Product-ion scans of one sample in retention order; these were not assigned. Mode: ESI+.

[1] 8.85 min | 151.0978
strong (>30%): 110.072 111.079 151.098
medium (5-30%): 83.061 84.056 107.086 109.076 124.087 134.071
weak (<5%): 82.066 93.045 95.086 109.065 109.101

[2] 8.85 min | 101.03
strong (>30%): 83.050 84.081
medium (5-30%): 83.061 84.068

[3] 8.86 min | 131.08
strong (>30%): 85.077 88.005
medium (5-30%): 89.940 97.010 98.048 107.951 115.964
weak (<5%): 79.000 113.964

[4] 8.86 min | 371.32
strong (>30%): 101.060 111.044 129.055 147.065
medium (5-30%): 91.058 285.010
weak (<5%): 83.050

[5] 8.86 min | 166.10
strong (>30%): 124.087 166.098
medium (5-30%): 84.045 115.964 125.071 142.967
weak (<5%): 120.056 123.092 125.108 138.081 148.087 151.076

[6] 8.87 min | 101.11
strong (>30%): 83.050 101.108
medium (5-30%): 84.045 84.069 84.081

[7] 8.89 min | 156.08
strong (>30%): 110.072
medium (5-30%): 97.076 98.048 114.067 139.074
weak (<5%): 113.108

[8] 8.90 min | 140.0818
strong (>30%): 98.072 122.071 140.082
medium (5-30%): 81.045 97.076 99.056 99.092 116.972 123.092
weak (<5%): 82.066 123.055

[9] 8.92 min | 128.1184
strong (>30%): 111.092
medium (5-30%): 85.077 128.118
weak (<5%): 85.040 86.061

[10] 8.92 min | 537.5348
strong (>30%): 282.279
medium (5-30%): 281.295 299.305

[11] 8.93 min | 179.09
strong (>30%): 137.082
medium (5-30%): 95.061 179.093
weak (<5%): 110.072 120.056 161.083

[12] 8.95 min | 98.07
strong (>30%): 98.072
medium (5-30%): 81.045 87.005
weak (<5%): 77.999 83.061 90.948

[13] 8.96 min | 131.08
strong (>30%): 85.077 88.005
medium (5-30%): 97.010 98.048
weak (<5%): 89.940 115.964

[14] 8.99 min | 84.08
strong (>30%): 84.045 84.056 84.064
medium (5-30%): 84.081

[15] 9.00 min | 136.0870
strong (>30%): 95.061 136.087
medium (5-30%): 96.069 109.076 119.060
weak (<5%): 82.066 83.061 93.045 107.061 108.089

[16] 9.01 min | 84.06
strong (>30%): 84.045 84.056 84.064
medium (5-30%): 84.081
weak (<5%): 83.921

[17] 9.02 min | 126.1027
strong (>30%): 85.077 109.076 126.103
medium (5-30%): 82.066 83.061 84.056 84.081 86.084
weak (<5%): 81.045 96.081 97.076 98.072 99.092 111.080

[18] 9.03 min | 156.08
strong (>30%): 110.072
medium (5-30%): 97.077 98.048 114.066 139.074 156.077
weak (<5%): 98.097

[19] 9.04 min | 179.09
strong (>30%): 137.082
medium (5-30%): 95.061 179.093
weak (<5%): 110.072 138.103 161.083

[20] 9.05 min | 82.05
strong (>30%): 82.049 82.053
weak (<5%): 80.050 80.058

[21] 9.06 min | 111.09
strong (>30%): 88.005 111.092
medium (5-30%): 97.010
weak (<5%): 79.000 83.061 84.081 91.055 93.070 94.066 96.056 96.069

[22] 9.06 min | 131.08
strong (>30%): 85.077 88.005
medium (5-30%): 89.940 97.010 98.048 107.951 115.964 116.972
weak (<5%): 87.004 87.092

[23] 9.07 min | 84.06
strong (>30%): 84.045 84.056 84.064
medium (5-30%): 84.081

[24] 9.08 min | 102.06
strong (>30%): 84.053 84.081 85.085 90.001

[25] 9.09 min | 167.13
strong (>30%): 125.082
medium (5-30%): 109.076 150.102 167.129
weak (<5%): 111.092 124.087 126.103

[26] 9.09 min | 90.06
strong (>30%): 88.005
medium (5-30%): 84.946 87.005
weak (<5%): 77.999

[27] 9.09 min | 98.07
strong (>30%): 98.072
medium (5-30%): 81.045 87.005
weak (<5%): 77.999 81.053 90.948 95.030

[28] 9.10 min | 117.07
strong (>30%): 75.056 85.040
medium (5-30%): 76.040 100.076

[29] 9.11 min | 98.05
strong (>30%): 81.045 87.005 98.048
medium (5-30%): 77.999 81.053 83.056
weak (<5%): 83.061

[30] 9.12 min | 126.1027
strong (>30%): 85.077 109.076 126.103
medium (5-30%): 82.066 84.056 84.081 86.084 99.092
weak (<5%): 81.045 83.061 85.040 96.081 97.076 98.072 111.079

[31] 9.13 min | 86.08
strong (>30%): 86.044 86.061 86.080 86.084
medium (5-30%): 85.077 86.037 86.074 86.097

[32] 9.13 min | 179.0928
strong (>30%): 137.082
medium (5-30%): 95.061 179.093
weak (<5%): 120.056

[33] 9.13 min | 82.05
strong (>30%): 81.045 82.049 82.053 82.066

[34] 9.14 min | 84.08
strong (>30%): 84.045 84.056 84.064
medium (5-30%): 84.081
weak (<5%): 83.061

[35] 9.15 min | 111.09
strong (>30%): 88.005 111.092
medium (5-30%): 97.010
weak (<5%): 79.000 84.081 94.066 96.056 96.069

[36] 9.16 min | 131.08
strong (>30%): 85.077 88.005 97.010
medium (5-30%): 89.940 98.048 115.964
weak (<5%): 107.951 107.976

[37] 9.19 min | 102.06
strong (>30%): 84.082 91.001

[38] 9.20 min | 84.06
strong (>30%): 84.045 84.056 84.064
medium (5-30%): 84.081

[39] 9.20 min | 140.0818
strong (>30%): 98.072 122.072 140.082
medium (5-30%): 82.066 97.077 99.056 99.092 116.972 123.055 123.092
weak (<5%): 81.045 100.063 111.092

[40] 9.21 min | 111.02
strong (>30%): 88.005
medium (5-30%): 94.066 96.069 97.010
weak (<5%): 78.999 83.061 84.081 93.070 96.056

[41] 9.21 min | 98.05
strong (>30%): 81.045 87.005 98.048
medium (5-30%): 81.053 83.056
weak (<5%): 77.999

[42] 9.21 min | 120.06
strong (>30%): 79.030 93.045 105.070
medium (5-30%): 78.931 92.058

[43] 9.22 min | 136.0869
strong (>30%): 95.061 136.087
medium (5-30%): 83.061 96.069 109.076 119.061
weak (<5%): 82.066 93.045 107.061 121.064

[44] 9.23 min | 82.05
strong (>30%): 82.049 82.053 82.066
medium (5-30%): 81.045

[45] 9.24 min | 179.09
strong (>30%): 137.082
medium (5-30%): 95.061 179.093

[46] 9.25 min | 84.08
strong (>30%): 84.045 84.056 84.064
medium (5-30%): 84.081

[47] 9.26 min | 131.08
strong (>30%): 85.077 88.005 97.010
medium (5-30%): 79.000 98.048 115.964
weak (<5%): 89.940 107.951 116.972

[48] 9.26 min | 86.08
strong (>30%): 86.044 86.061 86.080 86.084
medium (5-30%): 85.077 86.037 86.097

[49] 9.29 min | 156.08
strong (>30%): 98.048 110.072 139.074
medium (5-30%): 114.066

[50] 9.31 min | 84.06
strong (>30%): 84.045 84.056 84.064
medium (5-30%): 84.081

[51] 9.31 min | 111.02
strong (>30%): 88.005
medium (5-30%): 94.066 96.056 97.010
weak (<5%): 78.999 83.061 93.070 96.069

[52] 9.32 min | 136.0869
strong (>30%): 95.061 109.076 136.087
medium (5-30%): 96.069 119.061
weak (<5%): 83.061 107.061

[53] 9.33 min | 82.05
strong (>30%): 81.045 82.049 82.053 82.066

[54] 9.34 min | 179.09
strong (>30%): 137.082
medium (5-30%): 95.061 179.093
weak (<5%): 161.082

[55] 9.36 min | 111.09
strong (>30%): 111.092
medium (5-30%): 88.005 97.010
weak (<5%): 82.066 83.061 84.081 93.071 94.066 96.056 96.069

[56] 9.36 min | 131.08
strong (>30%): 85.077 88.005
medium (5-30%): 89.940 97.010 98.048 115.964 131.083
weak (<5%): 78.999 107.951 121.966

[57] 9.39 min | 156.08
strong (>30%): 98.048 110.072 139.074
medium (5-30%): 97.077 114.067

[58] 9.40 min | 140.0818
strong (>30%): 98.072 99.056 116.972 122.071 140.082
medium (5-30%): 82.066 97.077 99.092 123.055 123.092
weak (<5%): 81.045 95.061 100.064 111.092 112.087

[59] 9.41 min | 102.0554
strong (>30%): 84.053 84.081

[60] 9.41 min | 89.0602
strong (>30%): 87.005
medium (5-30%): 77.999
weak (<5%): 77.882

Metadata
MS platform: Q Exactive
Material: mixture of 137 standard compounds
Run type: standard
Dose: 100 nM
Method: Q Exactive
Title: 137 Standarts QE No Background
MassIVE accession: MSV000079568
